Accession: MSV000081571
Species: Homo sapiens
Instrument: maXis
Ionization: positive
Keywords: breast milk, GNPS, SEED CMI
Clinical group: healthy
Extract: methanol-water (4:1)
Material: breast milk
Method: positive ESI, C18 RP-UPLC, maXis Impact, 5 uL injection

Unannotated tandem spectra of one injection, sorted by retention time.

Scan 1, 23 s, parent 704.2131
145.050 4
163.060 13
272.064 3
325.113 6
353.090 5
362.096 31
365.105 100
366.108 8

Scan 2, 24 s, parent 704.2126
145.049 5
163.060 12
272.065 2
325.114 5
353.092 5
362.096 28
363.101 2
365.105 100
366.108 6

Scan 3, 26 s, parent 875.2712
353.090 4
362.096 100
363.098 7
533.152 11
533.657 5
534.157 3

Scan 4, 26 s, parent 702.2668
85.029 2
91.038 2
97.028 3
127.038 4
145.049 24
163.059 56
164.064 4
200.040 2
263.060 4
272.064 10
281.070 6
321.047 2
325.114 22
326.116 3
343.123 5
344.083 3
353.092 21
362.097 100
363.101 8
365.106 15

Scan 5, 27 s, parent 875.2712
353.092 5
362.097 100
363.101 8
533.155 11
533.655 6
534.162 3

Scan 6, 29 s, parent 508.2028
103.055 5
104.058 2
120.081 100
121.085 9
131.049 7
145.050 8
149.061 6
163.058 2
166.085 80
167.089 5
191.038 3
204.084 4
365.106 20

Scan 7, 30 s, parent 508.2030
120.080 100
121.084 9
163.062 2
166.086 62
167.092 6
186.073 2
204.087 2
365.106 9

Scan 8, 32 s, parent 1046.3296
163.059 9
204.091 3
281.068 2
325.115 9
343.121 7
362.097 100
363.099 9
364.095 4
365.106 25
366.125 2
533.154 52
533.653 16
534.161 5
534.659 2
535.164 2
702.741 2

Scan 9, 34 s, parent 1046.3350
145.051 2
163.059 6
325.114 10
326.115 2
343.119 3
360.149 5
362.097 100
363.100 12
365.105 30
533.154 41
533.657 19
534.154 12
704.714 2

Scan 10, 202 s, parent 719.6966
110.070 41
116.071 71
129.101 37
157.100 22
183.149 49
185.093 33
186.092 21
201.103 38
202.118 22
209.091 23
211.146 56
240.137 32
258.142 32
298.174 58
313.156 22
327.169 25
343.241 20
353.217 22
355.194 26
370.170 28
371.229 100
413.214 23
441.210 32
468.284 20
553.368 18
581.364 43
582.361 34
668.402 26

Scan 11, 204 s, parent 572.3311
110.071 44
183.148 100
184.154 15
197.130 11
211.143 74
214.152 9
252.107 36
253.113 13
280.165 8
282.182 25
291.130 9
298.172 11
308.184 29
334.180 11
351.179 11
365.205 60
365.708 17
366.209 14
379.170 17
405.229 13
413.739 21
414.234 10
448.229 33
456.280 9
478.306 16
504.785 14
519.264 22
545.285 13

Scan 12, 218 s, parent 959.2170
86.099 4
90.979 4
116.071 4
138.054 6
154.053 5
183.147 30
189.121 9
201.102 4
211.143 21
212.144 9
286.175 100
287.178 6
310.204 5
337.119 4
424.222 6
564.824 4
708.419 4
716.700 4
717.085 4
729.360 6
788.122 5
826.365 4
844.377 6
849.413 4
858.408 11
858.907 6
859.403 4
887.931 4

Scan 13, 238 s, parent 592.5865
115.085 22
120.082 27
129.101 17
157.098 18
171.110 23
197.103 31
198.125 20
199.108 19
217.133 52
226.118 100
244.165 81
245.128 22
268.128 25
296.175 23
339.203 36
341.151 25
444.239 39
484.787 17
488.208 14
507.221 21
508.224 17
544.788 18
574.837 16
575.333 14
582.363 47
583.367 20
583.837 17
584.350 16

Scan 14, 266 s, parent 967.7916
136.076 52
169.133 81
183.148 66
197.130 91
198.120 44
211.145 51
226.118 97
230.113 53
252.109 65
280.166 100
325.185 74
339.200 47
396.217 51
408.225 44
426.236 59
448.226 50
454.262 47
507.227 53
509.306 53
523.296 53
603.352 83
608.382 65
721.457 65
735.901 53
763.412 47
764.419 53
906.994 70
964.524 60

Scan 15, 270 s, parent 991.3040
169.134 78
183.147 45
197.128 100
211.142 59
230.114 42
252.109 36
280.165 61
282.184 37
298.175 70
325.185 89
396.225 71
408.226 31
426.236 58
448.231 40
456.272 37
495.297 32
509.311 43
519.270 39
572.329 59
572.831 62
603.344 34
608.377 51
729.403 61
730.414 36
862.478 61
863.481 39
933.519 35
939.542 37

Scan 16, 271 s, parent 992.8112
136.074 46
169.133 94
183.151 51
197.129 98
205.117 69
211.143 33
230.114 37
280.166 82
282.180 33
298.177 55
325.188 58
396.224 53
424.252 33
426.235 77
448.234 36
509.307 52
572.330 50
572.834 47
603.848 32
608.376 53
666.354 37
721.460 77
729.403 67
730.409 39
784.946 36
834.546 35
862.474 100
939.537 39

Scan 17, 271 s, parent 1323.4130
169.134 13
197.129 30
252.104 8
268.193 9
296.196 20
313.192 9
322.170 9
325.187 24
396.222 23
415.261 10
424.258 16
495.289 53
496.292 9
509.310 17
608.364 12
610.422 9
622.381 12
623.397 8
721.482 19
722.451 9
735.468 16
834.540 8
862.471 23
1004.519 12
1184.657 9
1255.174 8
1317.750 10
1323.422 100

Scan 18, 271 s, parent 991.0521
136.076 48
169.133 100
197.127 94
211.143 59
230.112 66
252.109 65
280.165 89
282.180 60
298.176 35
325.189 77
365.197 43
396.223 43
426.235 36
448.227 73
495.291 34
509.313 47
572.326 69
572.837 55
603.342 62
603.843 37
608.380 35
622.389 47
691.361 39
721.464 59
729.408 55
730.405 42
862.478 40
939.542 38

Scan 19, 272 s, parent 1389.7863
183.150 65
184.151 12
185.166 35
211.142 64
213.161 58
226.116 17
310.213 100
311.220 17
316.188 11
354.177 46
395.301 21
423.294 59
424.299 17
453.247 41
552.316 54
567.283 12
663.382 13
763.410 27
764.417 14
1044.591 16
1283.972 17
1284.222 13
1336.234 19
1336.495 17
1336.751 32
1337.001 23
1337.245 18
1389.788 75

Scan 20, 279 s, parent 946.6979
136.075 28
183.148 100
185.168 38
205.119 21
211.143 69
213.159 53
214.160 19
226.118 50
233.127 28
261.123 24
280.161 20
282.179 22
310.212 47
325.189 31
332.195 20
354.175 74
372.155 29
396.226 22
426.233 20
436.252 22
453.247 47
519.271 20
552.312 29
572.331 19
663.378 20
729.405 25
862.477 23
875.541 20

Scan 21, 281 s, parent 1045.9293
136.075 24
169.098 26
183.147 52
198.124 22
211.143 56
217.137 18
226.118 100
227.102 18
233.129 21
245.126 29
268.164 42
318.140 21
340.161 30
354.173 27
367.233 24
410.241 49
453.242 39
473.239 18
566.328 25
572.325 23
584.301 22
677.397 23
776.455 25
883.493 18
889.539 20
1037.553 24
1038.055 25
1038.549 25

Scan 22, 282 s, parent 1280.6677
169.096 44
183.148 76
198.120 33
211.143 78
217.133 51
226.118 89
233.129 44
245.129 32
261.123 30
268.165 100
282.179 41
318.144 47
324.225 33
340.161 74
367.236 51
410.240 78
437.216 41
453.242 62
465.216 30
473.238 72
480.316 31
566.330 63
578.294 52
1037.545 37
1038.056 30
1135.607 67
1136.104 81
1136.610 73

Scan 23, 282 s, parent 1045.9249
136.075 20
169.096 23
183.149 54
198.123 18
211.143 51
217.133 29
226.118 100
233.127 18
245.129 24
261.122 20
268.167 37
282.177 19
318.145 20
340.159 29
340.180 22
367.234 26
410.239 27
411.235 23
453.245 31
473.237 32
480.316 18
566.332 21
578.312 24
776.460 19
889.551 24
924.988 19
1037.541 22
1038.047 25

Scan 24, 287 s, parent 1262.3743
169.097 42
183.151 69
211.143 88
217.134 34
226.118 100
233.128 38
245.126 61
261.124 29
268.164 58
282.180 52
318.145 66
340.161 34
344.196 30
367.234 81
410.241 77
453.241 51
465.210 50
473.243 69
480.323 40
566.324 49
578.296 47
636.302 28
973.502 42
973.993 42
1071.551 51
1072.056 75
1072.558 83
1073.054 28

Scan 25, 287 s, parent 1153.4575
169.095 31
183.148 36
198.124 30
211.145 52
217.132 26
226.118 100
233.129 29
244.164 27
245.127 42
268.164 44
318.146 33
340.160 52
344.195 23
367.234 31
410.238 36
453.243 44
473.243 49
480.319 22
566.328 32
578.299 30
584.303 57
584.810 32
682.369 26
683.370 39
776.463 37
889.543 28
890.549 23
942.497 25

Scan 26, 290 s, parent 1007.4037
115.085 27
136.077 24
169.097 33
183.148 79
198.122 37
211.145 44
217.132 39
226.119 100
244.163 26
245.126 33
268.165 53
282.182 36
318.147 24
324.230 22
340.163 51
344.196 30
367.237 37
410.240 40
436.250 21
437.214 23
453.242 23
473.241 41
480.317 26
566.326 56
578.306 32
584.300 39
584.805 28
942.502 28

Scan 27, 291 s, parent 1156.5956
169.097 27
183.148 35
198.122 13
211.143 45
217.134 19
226.118 100
233.127 20
244.164 29
245.129 18
261.123 16
268.166 13
282.178 14
318.145 27
324.230 18
340.166 28
367.233 23
410.239 31
436.253 16
453.246 16
473.236 23
550.307 15
578.296 23
584.304 23
584.805 22
636.303 13
677.398 14
682.872 15
942.495 15

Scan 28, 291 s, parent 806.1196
115.088 34
120.082 32
129.103 26
136.077 49
169.096 58
183.149 82
209.091 20
211.143 72
217.133 46
226.117 100
233.127 48
240.134 29
244.164 35
245.126 35
261.121 39
268.165 38
282.186 26
340.166 31
340.183 30
357.210 23
367.230 24
374.207 20
410.240 33
453.246 26
473.235 22
578.295 24
579.301 20
600.261 29

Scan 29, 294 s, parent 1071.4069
169.097 25
169.132 20
183.148 79
209.092 23
211.145 61
217.130 32
226.119 100
227.110 25
244.164 63
245.128 55
261.121 26
268.161 21
318.144 42
340.164 34
344.190 19
410.237 32
471.755 20
473.238 55
575.793 20
584.305 65
584.810 41
600.263 21
636.302 34
682.870 29
699.331 20
942.503 26
964.797 19
965.106 48

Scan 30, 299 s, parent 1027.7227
110.072 21
183.148 58
198.124 22
211.143 42
226.118 100
226.154 13
227.122 13
244.167 17
294.180 14
309.159 13
323.171 39
327.166 26
339.201 21
408.257 15
436.257 40
469.277 20
470.245 20
473.770 16
484.791 15
511.289 32
598.297 27
624.370 25
640.379 22
687.383 42
687.883 25
697.362 16
946.537 20
947.531 16

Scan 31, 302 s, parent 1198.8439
120.077 16
129.100 15
183.149 25
198.122 13
200.140 14
211.142 30
226.117 100
226.153 13
244.162 15
323.172 29
327.164 18
339.200 16
408.259 17
410.243 14
436.251 23
511.281 26
533.318 13
598.299 14
624.378 20
625.373 14
687.380 29
687.884 17
688.881 13
692.374 13
697.364 16
946.540 14
1059.630 15
1143.643 20

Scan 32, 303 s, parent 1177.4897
115.087 11
183.149 20
198.122 14
211.145 23
226.118 100
227.120 14
309.155 9
323.171 21
327.166 10
339.203 8
341.182 60
342.183 12
422.235 8
436.255 25
437.254 8
440.251 8
466.242 7
470.244 9
511.285 15
533.306 9
598.299 11
624.370 15
640.371 9
887.476 9
905.492 11
946.531 7
1059.620 12
1060.623 8

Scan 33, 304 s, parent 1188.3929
169.132 12
183.149 37
198.125 17
211.145 24
226.118 100
226.152 14
257.123 11
260.107 11
261.123 10
323.167 18
327.169 12
339.209 23
341.183 32
342.186 18
354.172 10
410.231 10
422.233 11
436.255 17
507.222 12
508.223 10
511.285 13
555.297 10
598.299 16
640.372 20
697.370 14
1171.625 12
1172.109 19
1172.591 10

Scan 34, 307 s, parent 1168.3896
183.149 39
211.142 40
226.118 100
257.122 16
309.155 14
323.173 25
327.166 21
339.201 15
436.254 46
453.245 17
470.242 23
487.268 14
507.225 21
511.287 31
572.325 15
598.306 27
624.374 28
640.372 33
640.880 18
697.367 21
862.474 17
893.487 16
946.539 14
947.541 15
1059.620 28
1060.620 17
1143.656 21
1144.656 20

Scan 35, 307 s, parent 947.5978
86.097 12
115.087 18
183.147 67
197.128 16
198.122 18
211.142 52
217.136 23
226.117 100
226.152 16
227.121 14
233.126 13
243.150 17
245.129 16
268.166 15
309.154 16
318.144 13
323.173 34
340.166 14
354.176 44
367.230 13
408.229 15
410.240 20
436.254 31
453.244 20
507.217 21
511.284 16
568.819 12
624.372 22

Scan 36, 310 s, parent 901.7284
101.072 20
110.071 20
115.086 14
155.117 28
169.136 14
183.148 43
197.128 29
198.123 20
203.121 61
211.142 44
217.136 13
226.118 100
227.125 13
233.127 13
245.131 16
323.172 30
327.161 15
339.208 20
354.176 35
436.255 32
448.230 14
453.245 15
470.246 14
507.226 16
552.323 14
598.305 15
624.373 31
625.383 17

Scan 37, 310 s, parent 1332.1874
157.100 16
183.149 47
185.091 24
211.144 27
226.118 100
245.127 17
260.110 14
268.131 72
286.139 57
309.153 15
323.173 38
354.178 15
371.229 43
381.213 52
399.223 46
436.255 49
440.250 25
453.242 14
470.242 19
507.227 27
511.288 26
598.299 30
624.369 25
625.371 14
666.355 15
1059.616 22
1060.603 20
1143.645 19

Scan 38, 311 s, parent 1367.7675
159.092 11
183.153 11
198.125 11
211.142 13
226.118 100
309.157 10
323.171 19
341.184 48
342.185 11
397.225 8
399.224 8
436.251 16
438.310 9
440.247 8
511.287 14
598.303 8
624.375 15
788.408 9
835.514 9
887.480 20
888.480 9
905.485 15
946.538 8
1020.535 13
1021.562 9
1059.624 16
1245.663 14
1246.652 14

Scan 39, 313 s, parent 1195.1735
183.149 53
198.124 19
211.143 45
226.118 100
268.129 64
286.139 76
309.156 22
323.171 44
327.168 27
354.177 19
371.229 33
381.213 48
399.223 48
408.262 17
436.254 45
437.259 15
453.247 22
470.244 23
507.225 20
511.286 31
572.332 16
598.302 26
624.373 25
862.476 20
946.539 15
1059.616 24
1060.606 23
1143.652 27

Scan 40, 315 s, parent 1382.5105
169.097 40
183.150 49
211.145 47
226.122 56
244.162 39
268.166 43
318.147 35
367.236 59
410.238 83
453.248 38
460.216 35
473.241 43
480.319 42
566.328 51
578.294 41
584.316 52
682.363 40
682.869 29
736.363 33
737.377 36
776.467 32
788.431 35
889.549 32
1284.699 43
1285.697 31
1363.741 100
1364.737 91
1365.744 56

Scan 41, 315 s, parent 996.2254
169.134 21
183.148 50
184.154 13
185.090 21
197.130 20
198.124 20
211.143 55
226.118 100
226.154 21
227.119 16
252.111 13
268.130 28
286.139 36
323.172 42
327.169 18
354.177 40
371.227 14
381.213 25
399.224 34
426.232 15
436.256 24
453.244 17
507.220 13
511.287 26
598.301 17
624.371 30
697.370 18
946.533 14

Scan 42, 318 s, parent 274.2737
102.092 7
106.081 3
123.042 3
129.026 4
134.974 3
137.082 3
137.112 4
164.983 4
166.913 4
178.987 4
187.942 5
200.945 4
212.235 9
217.048 4
222.948 3
230.244 5
231.254 3
237.933 3
256.260 24
257.268 4
258.948 3
274.275 100

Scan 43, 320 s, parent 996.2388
101.070 10
169.133 10
183.149 42
198.122 17
200.141 13
205.116 11
211.140 23
217.130 14
226.119 100
227.122 11
239.114 12
268.131 15
286.141 13
298.176 12
323.170 28
325.190 11
339.203 11
354.177 22
381.220 11
399.223 18
436.253 30
440.245 17
507.222 14
511.287 17
550.292 11
624.376 14
691.387 11
862.467 14

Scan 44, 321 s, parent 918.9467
110.072 24
115.087 20
183.148 87
197.127 22
205.117 25
211.143 67
217.131 23
226.118 100
226.155 25
252.110 21
280.163 25
309.153 23
323.175 34
324.223 20
327.166 20
354.175 44
410.239 20
436.252 30
440.247 22
453.245 20
507.226 20
511.282 29
598.306 21
624.369 40
640.375 22
640.882 27
697.374 23
753.442 22

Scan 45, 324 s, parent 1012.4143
110.070 18
136.076 25
169.096 21
169.134 25
183.148 56
197.127 14
198.123 23
211.144 37
217.136 14
226.117 100
268.166 19
309.153 17
323.163 14
327.167 13
339.195 13
341.183 15
354.185 15
410.237 21
415.258 16
436.251 23
453.241 21
473.242 18
511.285 17
552.309 14
578.315 14
624.373 18
697.369 14
862.465 14

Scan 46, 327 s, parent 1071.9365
136.076 17
181.096 15
183.149 77
198.125 17
211.144 54
217.133 19
226.119 100
226.153 18
227.118 15
309.157 15
323.170 24
327.160 14
339.202 19
354.181 19
356.189 15
436.251 19
437.250 15
440.249 14
453.239 17
460.228 15
470.246 22
511.285 20
535.297 15
598.302 19
624.378 34
640.378 18
753.448 19
905.495 14

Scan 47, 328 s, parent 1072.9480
101.072 15
115.088 14
169.138 20
183.148 57
198.126 17
211.144 39
226.119 100
226.154 16
227.120 20
242.150 13
252.114 21
294.176 17
309.152 17
327.167 17
339.198 15
340.163 13
354.183 17
408.266 13
422.241 21
436.258 35
476.285 15
511.283 25
624.361 30
625.370 13
640.376 17
663.417 14
862.485 21
922.491 14

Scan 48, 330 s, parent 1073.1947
101.071 17
110.072 20
169.132 18
183.148 32
184.151 21
197.125 18
198.123 24
211.143 36
217.131 21
226.119 100
226.153 20
260.103 17
323.170 35
327.173 19
339.198 22
354.171 23
426.238 16
436.254 41
453.250 23
507.225 19
596.383 15
598.306 22
624.369 27
640.381 19
697.365 16
722.425 16
862.465 16
1016.075 15

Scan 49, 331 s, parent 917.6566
110.071 29
157.094 15
183.148 58
197.128 16
198.123 15
200.102 14
200.142 17
211.145 23
226.118 100
226.174 14
298.173 14
311.172 14
313.191 14
323.170 31
327.168 20
338.175 13
339.212 14
354.175 22
405.222 14
436.250 22
453.246 19
507.222 15
511.276 20
583.842 15
624.373 25
625.378 23
640.353 17
707.047 14

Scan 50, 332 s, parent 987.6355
86.097 18
169.131 21
183.149 33
198.121 32
211.144 43
226.119 100
226.159 16
233.127 17
257.133 16
309.153 18
323.168 20
327.165 28
354.174 26
422.247 21
436.251 31
444.236 23
507.220 17
512.299 18
529.292 16
533.310 16
584.330 20
584.836 21
598.301 19
624.369 27
640.374 25
640.887 20
697.380 24
862.474 17

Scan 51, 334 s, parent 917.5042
110.069 18
183.151 28
197.126 14
198.125 21
199.108 15
199.181 17
211.143 62
212.105 15
217.131 17
226.116 100
226.154 19
233.128 15
309.157 22
323.172 21
327.168 16
339.198 17
354.175 16
415.253 15
436.255 21
452.285 14
507.225 27
511.283 15
598.312 16
624.370 14
640.385 26
641.367 19
729.390 15
753.444 16
